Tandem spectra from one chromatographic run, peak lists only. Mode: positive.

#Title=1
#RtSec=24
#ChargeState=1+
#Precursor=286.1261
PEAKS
- 124.039 | 100
- 286.126 | 49
- 141.102 | 34
- 106.029 | 13
- 125.107 | 11
- 269.151 | 7
- 268.116 | 7
- 196.095 | 7
- 127.039 | 7
- 182.080 | 7
- 125.043 | 6
- 140.069 | 6
- 193.001 | 5
- 85.029 | 4
- 155.118 | 4
- 118.086 | 3
- 81.034 | 3
- 109.028 | 3
- 186.992 | 3
- 152.057 | 3
- 123.092 | 2
- 113.021 | 2
- 250.072 | 2
- 250.105 | 2
- 241.121 | 2
- 267.135 | 2
- 171.050 | 2
- 174.992 | 2

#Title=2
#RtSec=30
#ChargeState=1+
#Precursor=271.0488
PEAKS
- 173.012 | 100
- 191.023 | 74
- 197.092 | 23
- 271.050 | 15
- 56.965 | 13
- 155.001 | 13
- 127.087 | 11
- 147.033 | 9
- 129.022 | 8
- 209.128 | 7
- 174.016 | 6
- 84.960 | 5
- 183.113 | 5
- 126.055 | 5
- 155.082 | 5
- 192.912 | 4
- 253.120 | 3
- 209.034 | 2
- 99.044 | 2
- 253.156 | 2
- 192.026 | 2

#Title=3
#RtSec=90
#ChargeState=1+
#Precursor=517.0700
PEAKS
- 343.999 | 100
- 345.005 | 37
- 264.978 | 13
- 362.008 | 13
- 210.969 | 11
- 325.001 | 11
- 252.978 | 10
- 265.988 | 9
- 347.759 | 7
- 237.954 | 7
- 363.015 | 7
- 431.275 | 6
- 223.214 | 6

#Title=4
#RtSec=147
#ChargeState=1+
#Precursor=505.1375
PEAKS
- 295.048 | 100
- 267.054 | 74
- 197.012 | 43
- 285.064 | 14
- 296.052 | 13
- 179.001 | 12
- 215.023 | 11
- 313.059 | 10
- 268.057 | 9
- 163.028 | 6
- 311.080 | 5
- 249.043 | 5
- 459.133 | 3
- 198.016 | 3
- 160.990 | 3

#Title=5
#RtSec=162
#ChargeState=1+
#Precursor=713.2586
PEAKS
- 249.044 | 100
- 221.049 | 87
- 353.106 | 84
- 327.090 | 80
- 235.028 | 69
- 399.110 | 59
- 309.079 | 50
- 267.054 | 27
- 239.059 | 25
- 253.039 | 24
- 400.115 | 23
- 84.960 | 21
- 354.109 | 18
- 328.094 | 17
- 250.048 | 15
- 222.052 | 13
- 163.007 | 11
- 207.034 | 11
- 181.017 | 10
- 310.082 | 10
- 236.031 | 9
- 326.079 | 8
- 209.012 | 4
- 369.104 | 4
- 437.238 | 3
- 81.034 | 3
- 56.965 | 3
- 325.076 | 3

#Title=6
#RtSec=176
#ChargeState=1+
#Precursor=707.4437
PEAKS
- 376.216 | 100
- 375.212 | 98
- 377.219 | 21
- 261.109 | 9
- 357.204 | 6
- 353.231 | 6
- 498.589 | 5
- 327.367 | 5
- 315.024 | 4
- 496.493 | 4
- 518.180 | 4
- 133.086 | 4
- 71.086 | 4
- 59.049 | 3

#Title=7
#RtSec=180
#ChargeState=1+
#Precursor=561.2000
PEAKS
- 323.080 | 100
- 197.012 | 51
- 295.085 | 47
- 324.083 | 14
- 179.002 | 14
- 215.023 | 14
- 313.095 | 9
- 341.091 | 9
- 277.074 | 7
- 296.088 | 6
- 237.043 | 4
- 515.195 | 4
- 198.015 | 3
- 59.050 | 3
- 399.114 | 2
- 160.990 | 2

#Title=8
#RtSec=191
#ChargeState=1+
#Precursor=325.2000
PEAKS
- 325.198 | 100
- 149.060 | 81
- 289.179 | 68
- 307.190 | 59
- 123.080 | 44
- 95.086 | 44
- 81.070 | 43
- 153.091 | 41
- 99.044 | 40
- 107.085 | 40
- 137.096 | 39
- 93.070 | 38
- 125.096 | 37
- 111.081 | 36
- 85.065 | 35
- 121.101 | 32
- 109.101 | 32
- 109.065 | 29
- 97.065 | 29
- 149.096 | 29
- 151.076 | 28
- 57.070 | 28
- 99.081 | 28
- 133.101 | 27
- 261.185 | 27
- 119.085 | 26
- 95.049 | 26
- 191.107 | 25

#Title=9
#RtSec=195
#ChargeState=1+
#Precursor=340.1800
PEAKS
- 149.060 | 100
- 105.034 | 17
- 157.086 | 17
- 99.044 | 12
- 113.060 | 8
- 85.065 | 7
- 150.063 | 6
- 277.216 | 5
- 163.076 | 4
- 107.086 | 4
- 95.086 | 4
- 81.070 | 4
- 121.101 | 4
- 93.070 | 4
- 109.101 | 3
- 109.065 | 3
- 295.226 | 3
- 125.096 | 3
- 137.096 | 2
- 123.080 | 2
- 305.174 | 2
- 119.086 | 2
- 137.060 | 2
- 153.091 | 2
- 133.101 | 2
- 67.055 | 2
- 69.070 | 2
- 181.063 | 2

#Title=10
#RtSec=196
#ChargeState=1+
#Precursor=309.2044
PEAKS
- 309.203 | 100
- 291.195 | 61
- 193.122 | 34
- 81.070 | 28
- 273.185 | 27
- 119.086 | 24
- 125.096 | 19
- 107.086 | 18
- 67.055 | 15
- 123.080 | 15
- 97.101 | 15
- 292.198 | 14
- 109.065 | 14
- 93.070 | 14
- 57.034 | 14
- 145.101 | 14
- 147.081 | 13
- 99.044 | 13
- 95.086 | 13
- 79.054 | 13
- 149.060 | 12
- 135.080 | 11
- 83.086 | 11
- 109.101 | 11
- 131.086 | 11
- 105.034 | 10
- 105.070 | 10
- 55.055 | 9

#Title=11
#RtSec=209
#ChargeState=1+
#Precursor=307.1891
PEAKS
- 307.188 | 100
- 59.050 | 59
- 289.180 | 40
- 243.174 | 22
- 113.060 | 18
- 177.091 | 14
- 105.033 | 13
- 81.070 | 12
- 57.070 | 11
- 135.020 | 10
- 79.054 | 9
- 95.086 | 9
- 290.182 | 9
- 107.086 | 8
- 191.107 | 7
- 115.112 | 7
- 125.096 | 7
- 67.055 | 7
- 163.075 | 7
- 83.086 | 6
- 69.070 | 6
- 121.101 | 6
- 119.086 | 6
- 271.169 | 6
- 143.071 | 6
- 85.065 | 6
- 151.112 | 6
- 177.127 | 6

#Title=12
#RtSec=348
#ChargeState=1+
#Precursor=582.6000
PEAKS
- 282.278 | 100
- 281.294 | 36
- 299.306 | 26
- 537.533 | 22
- 283.283 | 16
- 89.060 | 5
- 81.070 | 5
- 538.543 | 4
- 57.071 | 4
- 282.304 | 4
- 153.091 | 4
- 371.234 | 4
- 119.086 | 3
- 300.306 | 3
- 95.086 | 3
- 59.050 | 3
- 510.125 | 3
- 69.046 | 2
- 66.966 | 2
- 62.992 | 2

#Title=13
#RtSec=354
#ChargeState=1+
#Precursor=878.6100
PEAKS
- 264.268 | 100
- 252.270 | 15
- 518.494 | 13
- 265.272 | 12
- 536.505 | 9
- 282.278 | 3
- 95.085 | 3
- 519.501 | 3
- 506.491 | 3
- 253.271 | 2
- 97.102 | 2
- 537.505 | 2
- 67.055 | 2
- 60.045 | 2

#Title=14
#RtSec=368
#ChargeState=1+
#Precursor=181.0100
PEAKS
- 116.972 | 100
- 139.988 | 91
- 140.996 | 17
- 98.961 | 10
- 164.082 | 7
- 125.972 | 5
- 57.935 | 4
- 117.981 | 3
- 141.066 | 3
- 114.957 | 3
- 148.962 | 3
- 140.082 | 3
- 139.098 | 3

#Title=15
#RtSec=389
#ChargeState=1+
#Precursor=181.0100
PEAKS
- 116.972 | 100
- 139.988 | 99
- 140.996 | 21
- 98.961 | 10
- 164.082 | 8
- 140.082 | 7
- 125.972 | 5
- 141.066 | 5
- 139.098 | 5
- 138.102 | 5
- 117.981 | 4
- 57.935 | 4
- 114.956 | 3
- 148.962 | 3
- 139.087 | 2
- 122.071 | 2
- 171.978 | 2

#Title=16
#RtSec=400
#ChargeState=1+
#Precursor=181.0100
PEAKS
- 116.972 | 100
- 139.988 | 92
- 140.996 | 17
- 140.082 | 11
- 164.082 | 11
- 138.102 | 10
- 98.961 | 8
- 139.098 | 7
- 141.066 | 5
- 139.087 | 5
- 59.061 | 4
- 117.981 | 4
- 121.065 | 4
- 125.972 | 4
- 121.075 | 4
- 140.069 | 3
- 114.957 | 3
- 97.076 | 3
- 123.092 | 3
- 57.935 | 3
- 136.087 | 3
- 148.962 | 2
- 122.071 | 2

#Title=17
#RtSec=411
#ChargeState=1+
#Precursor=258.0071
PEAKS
- 87.977 | 100
- 104.008 | 72
- 190.020 | 22
- 147.014 | 16
- 105.004 | 12
- 80.948 | 10
- 90.977 | 7
- 155.965 | 3
- 124.087 | 3
- 148.009 | 3
- 105.012 | 2

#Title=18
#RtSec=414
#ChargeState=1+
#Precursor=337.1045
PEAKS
- 337.104 | 100
- 90.977 | 11
- 158.964 | 5
- 296.150 | 2
- 226.951 | 2
- 64.978 | 1
- 172.088 | 1
- 76.049 | 1
- 95.053 | 1
- 51.038 | 1
- 50.054 | 1

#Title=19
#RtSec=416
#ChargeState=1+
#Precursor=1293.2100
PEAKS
- 670.611 | 100
- 644.596 | 70
- 239.094 | 55
- 671.613 | 50
- 225.043 | 48
- 645.596 | 41
- 167.056 | 33
- 91.058 | 27
- 299.062 | 26
- 221.084 | 11
- 300.059 | 9
- 665.248 | 9
- 295.102 | 8
- 226.042 | 8
- 591.290 | 8
- 750.385 | 7
- 672.624 | 7
- 99.859 | 6
- 120.088 | 5

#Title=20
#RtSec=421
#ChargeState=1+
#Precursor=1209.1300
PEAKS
- 587.549 | 100
- 670.611 | 33
- 560.501 | 33
- 588.553 | 29
- 671.614 | 17
- 561.504 | 16
- 1111.441 | 3
- 880.546 | 3
- 476.959 | 3
- 849.840 | 3
- 849.374 | 3
- 1010.002 | 3
- 367.223 | 3
- 168.143 | 3
- 318.940 | 2
- 328.008 | 2
- 91.923 | 2
- 125.967 | 2
- 58.948 | 2

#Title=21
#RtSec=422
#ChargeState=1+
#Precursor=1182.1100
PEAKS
- 560.501 | 100
- 644.595 | 75
- 561.505 | 29
- 645.600 | 24
- 559.516 | 4
- 588.549 | 3
- 843.324 | 2
- 696.292 | 2

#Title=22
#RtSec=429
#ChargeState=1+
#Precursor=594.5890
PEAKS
- 310.309 | 100
- 264.268 | 66
- 236.237 | 46
- 311.313 | 29
- 309.326 | 28
- 327.337 | 22
- 265.272 | 12
- 282.279 | 12
- 252.269 | 7
- 328.340 | 6
- 237.241 | 6
- 82.065 | 5
- 254.248 | 5
- 224.238 | 5
- 576.574 | 4
- 59.061 | 2
- 208.207 | 2

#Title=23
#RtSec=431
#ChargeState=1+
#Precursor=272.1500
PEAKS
- 272.150 | 100
- 230.140 | 45
- 231.124 | 27
- 232.069 | 15
- 162.998 | 11
- 124.087 | 7
- 135.003 | 6
- 231.143 | 5
- 149.071 | 5
- 148.087 | 4
- 64.978 | 2
- 90.977 | 2
- 230.091 | 1
- 189.113 | 1
- 232.128 | 1
- 104.008 | 1
- 190.097 | 1
- 254.142 | 1
- 117.158 | 1

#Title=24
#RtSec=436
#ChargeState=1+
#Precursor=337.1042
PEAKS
- 337.104 | 100
- 90.977 | 14
- 158.964 | 8
- 226.952 | 4
- 296.150 | 2
- 172.087 | 1
- 184.889 | 1
- 64.978 | 1
- 213.112 | 1
- 231.085 | 1

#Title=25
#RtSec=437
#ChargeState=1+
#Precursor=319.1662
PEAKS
- 319.167 | 100
- 82.945 | 15
- 184.889 | 11
- 90.977 | 4
- 80.948 | 3
- 64.978 | 3
- 87.977 | 2
- 89.023 | 2
- 124.889 | 2
- 63.925 | 2
- 53.928 | 2

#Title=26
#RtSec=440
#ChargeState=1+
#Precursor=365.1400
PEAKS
- 365.136 | 100
- 90.977 | 46
- 158.964 | 16
- 91.980 | 7
- 159.967 | 4
- 64.978 | 3
- 92.981 | 3
- 243.098 | 3
- 227.956 | 3
- 73.029 | 3
- 160.969 | 2
- 79.868 | 2
- 125.932 | 2
- 76.034 | 2

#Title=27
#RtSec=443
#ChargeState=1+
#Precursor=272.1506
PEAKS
- 272.150 | 100
- 230.140 | 53
- 231.124 | 26
- 232.069 | 18
- 162.998 | 11
- 135.003 | 8
- 149.071 | 5
- 231.143 | 5
- 148.087 | 5
- 124.087 | 5
- 64.978 | 3
- 184.889 | 2
- 232.125 | 2
- 190.098 | 2
- 90.977 | 1
- 125.071 | 1

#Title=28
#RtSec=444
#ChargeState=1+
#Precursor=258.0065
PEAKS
- 87.977 | 100
- 104.008 | 71
- 190.020 | 25
- 147.014 | 17
- 105.004 | 12
- 80.948 | 11
- 90.977 | 7
- 148.010 | 6
- 155.964 | 5

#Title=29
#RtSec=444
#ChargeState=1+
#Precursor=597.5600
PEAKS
- 59.061 | 100
- 226.952 | 40
- 90.977 | 31
- 158.964 | 25
- 73.029 | 3
- 89.060 | 3

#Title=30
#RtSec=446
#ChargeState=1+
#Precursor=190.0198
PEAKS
- 104.008 | 100
- 87.977 | 74
- 105.004 | 28
- 125.071 | 16
- 107.060 | 16
- 148.087 | 15
- 172.087 | 14
- 149.083 | 8
- 108.904 | 7
- 149.071 | 7
- 173.081 | 6
- 84.045 | 6
- 62.982 | 5
- 121.973 | 4
- 149.108 | 4
- 108.056 | 4
- 149.931 | 4
- 150.103 | 4
- 106.905 | 4
- 151.111 | 3
- 73.029 | 3
- 173.108 | 3
- 109.076 | 3
- 147.014 | 3
- 107.967 | 3
- 121.966 | 3
- 66.034 | 3
- 120.965 | 3

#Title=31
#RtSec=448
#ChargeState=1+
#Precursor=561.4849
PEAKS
- 561.482 | 100
- 90.977 | 35
- 158.964 | 18
- 226.953 | 7
- 64.978 | 6
- 333.276 | 6
- 162.997 | 5
- 425.121 | 4
- 219.769 | 4
- 224.050 | 3

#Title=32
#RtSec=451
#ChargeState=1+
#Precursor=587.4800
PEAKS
- 331.261 | 100
- 90.977 | 37
- 59.049 | 32
- 226.952 | 30
- 428.696 | 29
- 64.978 | 28
- 176.895 | 28
- 426.500 | 27
- 314.228 | 25
- 295.936 | 25
- 58.012 | 24
- 87.977 | 24
- 66.097 | 20
- 50.947 | 19

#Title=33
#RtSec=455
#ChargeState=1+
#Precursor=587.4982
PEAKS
- 587.493 | 100
- 331.261 | 18
- 332.263 | 4
- 90.977 | 2
- 532.663 | 1
- 430.271 | 1
- 116.905 | 1
- 61.890 | 1
- 92.024 | 1
- 77.956 | 1
- 88.936 | 1
- 61.952 | 1
- 51.063 | 1

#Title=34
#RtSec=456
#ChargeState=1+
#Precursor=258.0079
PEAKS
- 87.977 | 100
- 104.008 | 73
- 190.020 | 21
- 147.014 | 15
- 105.004 | 8
- 80.948 | 5
- 148.010 | 4
- 90.977 | 3
- 120.987 | 2

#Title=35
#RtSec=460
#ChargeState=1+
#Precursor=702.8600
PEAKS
- 226.952 | 100
- 184.073 | 65
- 158.964 | 61
- 90.977 | 50
- 362.927 | 13
- 86.096 | 3
- 294.938 | 3
- 89.060 | 3
- 548.751 | 2
- 408.808 | 2

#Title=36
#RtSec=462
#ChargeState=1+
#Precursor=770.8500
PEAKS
- 226.952 | 100
- 158.964 | 52
- 90.977 | 42
- 362.927 | 16
- 430.914 | 6
- 227.955 | 3
- 294.938 | 3

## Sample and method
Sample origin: Homo sapiens
Instrument: Q Exactive
Sample: material: feces; method: C18 reverse phase, positive ESI, Q Exactive; extract: ethanol-water (9:1); time: day 5
Repository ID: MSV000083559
